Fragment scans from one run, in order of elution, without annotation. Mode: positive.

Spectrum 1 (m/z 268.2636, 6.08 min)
mz = { 57.0707,186.0916,187.0988,195.1020,196.9205,214.9308,250.0529,251.0779,252.0741,253.0402,268.2639 };
abundance = { 228,776,504,612,660,423,351,10000,2163,471,8149 };

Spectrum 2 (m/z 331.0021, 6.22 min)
mz = { 86.0971,87.0448,89.0604,91.0549,98.9848,99.0448,103.0397,149.0599,174.9923,176.9897,268.2640,269.2673,270.2702 };
abundance = { 244,710,405,224,3774,302,228,277,229,345,1366,10000,1068 };

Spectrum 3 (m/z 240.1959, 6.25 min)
mz = { 59.0500,89.0604,90.0636,105.0341,107.0708,133.0863,134.0896,151.0967,177.1126,195.1231 };
abundance = { 217,10000,853,315,282,3328,499,235,266,246 };

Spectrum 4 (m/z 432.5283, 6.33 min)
mz = { 70.0659,72.0815,75.0005,84.0451,84.0815,86.0972,89.0605,98.9848,100.0761,114.0378,129.1028,136.0621,137.0666,149.0745,157.0433,159.0591,175.0538,205.0651,208.9533,210.9507,266.9466,312.0509,314.0374,325.9441,330.0613,335.0095,353.0200,394.0055,395.0099,410.0276,412.0159,413.0177,428.0372 };
abundance = { 378,258,382,220,325,413,374,7202,240,614,295,10000,492,387,225,639,575,214,599,743,233,517,410,357,335,492,410,1292,275,956,1142,209,644 };

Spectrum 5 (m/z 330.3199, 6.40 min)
mz = { 87.0447,89.0604,98.9848,268.2639,269.2672,270.2703,330.3196 };
abundance = { 353,218,2087,10000,6699,423,277 };

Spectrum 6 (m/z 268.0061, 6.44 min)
mz = { 99.0445,101.0602,186.0917,187.0978,195.1021,196.9204,214.9312,250.0568,250.0774,251.0780,252.0748,253.0407 };
abundance = { 308,307,492,218,433,721,472,410,10000,3469,512,210 };

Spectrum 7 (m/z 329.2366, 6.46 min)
mz = { 89.0604,98.9848,133.0863,268.2639,269.2672 };
abundance = { 679,1821,448,10000,1183 };

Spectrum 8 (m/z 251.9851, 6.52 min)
mz = { 59.0500,87.0446,89.0603,89.9404,90.9485,98.9849,103.0397,107.9509,125.9613,133.0866,133.9662,151.9770,152.0471,161.9977,163.9770,171.1045,175.9888,208.8838,208.9845,226.8946,237.0458,238.0489 };
abundance = { 598,248,422,274,343,699,352,471,370,263,410,650,474,3755,1754,562,256,303,242,223,10000,901 };

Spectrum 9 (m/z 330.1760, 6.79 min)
mz = { 59.0500,87.0448,89.0604,98.9848,143.0343,268.2640,269.2672 };
abundance = { 558,286,204,988,1263,10000,2534 };

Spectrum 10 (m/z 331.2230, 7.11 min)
mz = { 57.0707,59.0499,81.0705,83.0862,86.0973,87.0447,91.0549,95.0863,97.0654,98.9848,107.0861,109.1017,111.0445,111.0809,113.0600,115.0758,121.1016,123.0809,149.0600,174.9927,176.9894,187.0287,210.1492,228.1599,229.1631,240.2691,268.2640,269.2672,270.2707,271.1152,295.0322,313.0409 };
abundance = { 233,224,367,225,338,274,509,448,446,4902,219,369,268,218,402,278,299,238,645,280,584,359,254,10000,787,307,1156,7588,1049,861,204,426 };

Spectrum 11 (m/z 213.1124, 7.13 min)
mz = { 55.9353,57.0708,60.0453,69.0706,81.0706,83.0863,89.0604,93.0706,95.0497,95.0862,97.0655,107.0862,109.1017,111.0810,115.0758,121.1017,123.0808,135.0809,137.0965,139.0759,141.0009,149.0963,153.0914,155.0704,158.0274,177.0914,177.1640,183.0784,183.9126,187.9773,189.9924,194.9412,195.1019,201.9234,205.0749,213.1101 };
abundance = { 3647,5521,3309,5005,4394,3995,4607,5496,4081,7330,5772,8362,4832,6784,3890,6222,6278,4454,3292,3873,10000,4016,7530,3535,7310,5676,4727,3815,5140,3710,6247,6598,5526,3605,5316,7916 };

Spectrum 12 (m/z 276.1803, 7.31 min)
mz = { 56.9653,95.0860,97.0654,101.0603,103.0396,112.9911,113.0602,115.0069,115.0758,121.1016,123.0808,133.0176,139.1122,151.0280,157.0499,161.0966,171.0331,173.0489,183.1021,189.0439,191.0595,205.0746,207.0545,208.8840,209.0701,226.8945,229.0752,231.0908,247.0855,249.1014,258.0690 };
abundance = { 282,238,421,476,315,208,230,443,881,397,384,1281,323,347,1967,222,439,949,1257,1647,8613,227,238,262,1221,211,941,4324,1354,10000,204 };

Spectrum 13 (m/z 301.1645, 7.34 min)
mz = { 97.1004,174.0917,203.0944,219.1138,240.2327,241.2359,250.0774,255.0803,266.0726 };
abundance = { 260,464,974,262,10000,1037,1029,532,451 };

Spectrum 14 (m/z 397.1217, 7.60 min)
mz = { 59.0499,70.0658,86.0973,87.0448,89.0605,95.0859,97.0656,101.0601,115.0759,123.0808,158.0965,186.0918,189.0781,238.0537,239.0613,240.0688,241.0732,249.1013,380.1041,397.1229 };
abundance = { 254,204,306,338,464,228,369,209,276,216,280,837,264,10000,6357,2764,219,206,208,554 };

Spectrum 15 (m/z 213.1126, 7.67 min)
mz = { 59.0500,69.0707,81.0707,93.0706,95.0498,95.0863,97.0655,107.0861,109.0654,109.1018,111.0810,113.0603,115.0759,121.1017,123.0810,125.0538,125.0966,135.0808,135.1171,137.0602,137.0966,139.0757,141.0009,149.0965,153.0914,155.0706,155.1069,158.0274,167.1071,172.9897,177.0914,183.0963,189.9924,194.9412,195.1015,213.1102 };
abundance = { 5171,1947,1489,2974,2456,4224,5356,4275,3516,2871,4172,1493,5640,3098,6362,3035,1909,3157,1887,2052,3145,2124,3291,3562,5171,2494,2944,2234,2235,1676,4148,1757,1692,1948,3418,10000 };

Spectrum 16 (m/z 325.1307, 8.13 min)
mz = { 59.0500,82.0533,97.0655,101.0604,109.0641,110.0719,171.1046,172.0650,188.0579,195.0681,196.0675 };
abundance = { 229,618,384,203,365,620,403,1840,224,10000,408 };

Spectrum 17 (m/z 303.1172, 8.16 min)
mz = { 82.0532,88.0223,97.0655,101.0603,109.0644,110.0720,115.0759,127.0758,169.0864,171.1045,172.0651,174.0919,188.0576,195.0680,196.0672,203.0940,241.2361,251.1282 };
abundance = { 706,455,347,282,614,669,310,337,395,444,2260,208,329,10000,437,288,477,210 };

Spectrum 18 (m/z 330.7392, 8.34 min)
mz = { 82.0532,97.0654,98.9849,109.0645,110.0719,123.0808,169.0863,171.1044,172.0650,186.0916,194.0600,195.0679,196.0669,220.9905,269.2677,279.1081 };
abundance = { 1803,223,312,1361,1589,235,1418,508,1545,354,244,10000,201,329,426,513 };

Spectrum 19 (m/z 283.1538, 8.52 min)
mz = { 59.0500,69.0707,73.0292,81.0707,83.0863,95.0862,97.0654,99.0447,101.0603,109.0653,111.0446,111.0811,113.0603,115.0759,117.0914,119.0862,121.1016,123.0809,125.0605,131.0707,135.1169,137.0964,139.0754,159.1174,169.0863,177.1276,179.1074,195.1020,195.1371,204.0852,205.1230,207.1020,209.0789,225.1124,265.1427,283.1521 };
abundance = { 7715,1125,1327,1316,1146,1906,3313,7070,1936,4700,1720,1261,1689,2639,3486,913,1091,2983,1016,8574,1094,2335,4070,1467,5835,1295,2377,1176,1505,936,1063,1921,1965,2375,1320,10000 };

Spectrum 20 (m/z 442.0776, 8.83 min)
mz = { 89.0605,123.0808,144.0811,162.1057,170.0965,171.1044,174.0915,186.0917,187.0952,191.0163,251.0612,252.0682,307.0953,395.1572 };
abundance = { 203,458,1109,1059,266,322,563,10000,839,586,618,444,274,270 };

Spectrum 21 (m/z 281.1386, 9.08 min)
mz = { 55.0551,57.0344,57.0707,59.0500,67.0550,69.0708,73.0655,79.0549,81.0705,83.0863,95.0863,97.0655,99.0448,101.0603,107.0862,109.0652,109.1016,111.0445,111.0810,113.0604,115.0758,121.1015,123.0808,125.0601,131.0707,137.0970,149.0235,150.0267,175.1127,203.1070,208.8838,226.8937,248.0383,263.1265,265.0627,281.1369 };
abundance = { 2246,1893,1312,8535,1447,2754,1377,2583,1949,1436,2311,10000,5830,7080,1522,2216,1221,1355,1366,1743,3052,1843,5591,1458,4329,1453,1697,1577,1440,1226,2686,1974,1721,1237,1600,6270 };

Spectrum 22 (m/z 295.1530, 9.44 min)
mz = { 59.0500,88.0222,95.0862,97.0654,99.0448,101.0603,109.0652,111.0446,113.0599,121.1017,122.0102,123.0808,125.0601,131.0704,139.0754,146.0604,151.0755,157.0501,174.0553,221.1163,237.1100,277.1435,295.1529 };
abundance = { 485,10000,277,496,426,354,209,267,202,248,256,729,211,237,213,266,220,299,2319,201,506,237,1824 };

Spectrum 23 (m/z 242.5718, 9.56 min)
mz = { 95.0844,97.0637,101.0585,107.0843,109.0637,109.0999,111.0429,111.0792,113.0585,115.0742,119.0844,121.1000,123.0793,123.1156,124.0841,125.0585,127.0395,137.0965,139.0756,147.0810,149.0963,161.0964,165.0914,167.0706,167.1070,169.0867,179.1070,183.1023,185.0814,189.0911,207.1022,209.1175,225.1125,228.0501,235.0603,236.0600 };
abundance = { 727,949,333,399,641,490,871,391,669,489,324,713,2172,348,555,330,484,1323,1249,317,352,548,1548,1475,1871,614,1467,646,972,318,1162,513,663,538,10000,1039 };

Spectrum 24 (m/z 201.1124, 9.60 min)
mz = { 56.9656,69.0707,81.0706,84.9604,95.0862,97.0654,101.0604,107.0861,108.0449,109.0653,109.1017,111.0446,111.0809,113.0602,113.9642,115.0758,121.1016,123.0809,123.1172,125.0602,125.0965,133.0176,137.0965,139.1120,141.9589,143.0706,155.1069,155.9750,159.9695,161.0124,165.0913,167.1070,177.9566,179.0229,183.1020,184.1335 };
abundance = { 2391,1936,2218,4243,6840,6363,1961,1914,3126,3706,3102,7565,1773,2143,1713,10000,3182,5418,1812,1714,1686,2376,4156,2102,2350,6226,3287,4473,2402,4481,4518,3152,4801,1994,1735,1912 };

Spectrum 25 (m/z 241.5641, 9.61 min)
mz = { 97.0654,113.0602,121.1016,123.0808,137.0964,139.0756,163.0777,165.0914,171.0917,174.0915,181.0862,185.1076,186.1157,235.0602 };
abundance = { 433,257,220,1167,262,328,235,389,261,248,568,375,213,10000 };

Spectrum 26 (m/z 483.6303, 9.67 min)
mz = { 146.0966,157.0893,160.0758,168.0805,169.0887,170.0967,171.0918,171.1046,172.1097,174.0917,185.1078,186.0917,186.1159,202.0867,215.0650,218.0511,233.0747,234.0592,235.0548,247.0542,249.0698,250.0774,251.0802,281.1195,295.1357,310.1458,313.0317,314.0344,324.1615,325.1703,331.0421,332.0438,340.1832,341.1892,469.1135,470.1169 };
abundance = { 270,504,213,241,309,5464,893,3655,221,2201,2206,1675,831,551,234,1575,1037,951,301,235,1824,10000,633,514,605,368,4148,207,241,462,4014,203,229,1030,2739,336 };

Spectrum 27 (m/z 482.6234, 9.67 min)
mz = { 168.0809,170.0967,171.0916,171.1046,172.0760,174.0916,185.1077,186.0916,186.1153,202.0687,202.0867,218.0511,233.0749,234.0587,236.0381,247.0542,249.0698,250.0775,253.0644,295.1371,310.1467,311.1544,313.0316,323.1551,324.1566,325.1711,331.0420,337.1703,338.1775,339.1751,341.1894,357.0809,402.1396,433.1466,434.1474,469.1135 };
abundance = { 481,4949,1125,3760,753,2339,2939,1653,902,1343,525,1467,934,841,3210,1338,2090,10000,1085,1135,559,734,3896,737,1211,474,4233,578,792,896,1078,580,751,1226,487,2725 };

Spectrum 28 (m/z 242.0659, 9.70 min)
mz = { 163.0804,168.0814,169.0887,170.0968,171.0908,171.1050,174.0916,185.1076,186.1150,228.0500,235.0603,236.0606,242.0652 };
abundance = { 265,242,264,493,258,243,287,547,267,323,10000,495,511 };

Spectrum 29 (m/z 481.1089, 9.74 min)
mz = { 172.0760,174.0917,186.0916,190.0867,202.0689,204.0660,236.0380,247.0540,248.0617,250.0773,253.0645,308.1312,309.1361,311.1548,323.1549,324.1542,337.1696,338.1785,339.1736,352.1830,353.1873,357.0821,360.0685,369.1564,372.0932,373.0974,374.1062,375.1169,383.1636,384.1701,401.1276,402.1392,418.1622,420.0607,433.1463,437.0630 };
abundance = { 861,579,1026,776,4343,690,10000,5879,830,641,3159,2363,1534,1714,1742,2683,1622,2208,2159,1189,591,1918,647,895,3201,2137,598,865,2539,632,1047,2468,742,894,3872,1747 };

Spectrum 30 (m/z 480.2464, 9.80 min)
mz = { 89.0604,90.0637,107.0262,109.0234,133.0863,134.0896,153.0494,218.0640,247.0536,251.1262,264.0811,308.1313,309.1358,322.1341,336.1512,337.1578,338.1619,351.1734,352.1812,353.1841,369.1479,371.0853,372.0934,373.0981,383.1634,384.1692,401.1197,402.1238,416.1440,417.1451,462.0940 };
abundance = { 2732,239,220,2556,1038,219,856,310,470,493,497,5581,1698,221,476,2025,563,1345,3250,506,1310,1256,10000,2644,2542,902,1779,476,1014,221,208 };

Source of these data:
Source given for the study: environmental samples
Sample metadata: method: amino acid targeted analysis; material: fracking fluid
Data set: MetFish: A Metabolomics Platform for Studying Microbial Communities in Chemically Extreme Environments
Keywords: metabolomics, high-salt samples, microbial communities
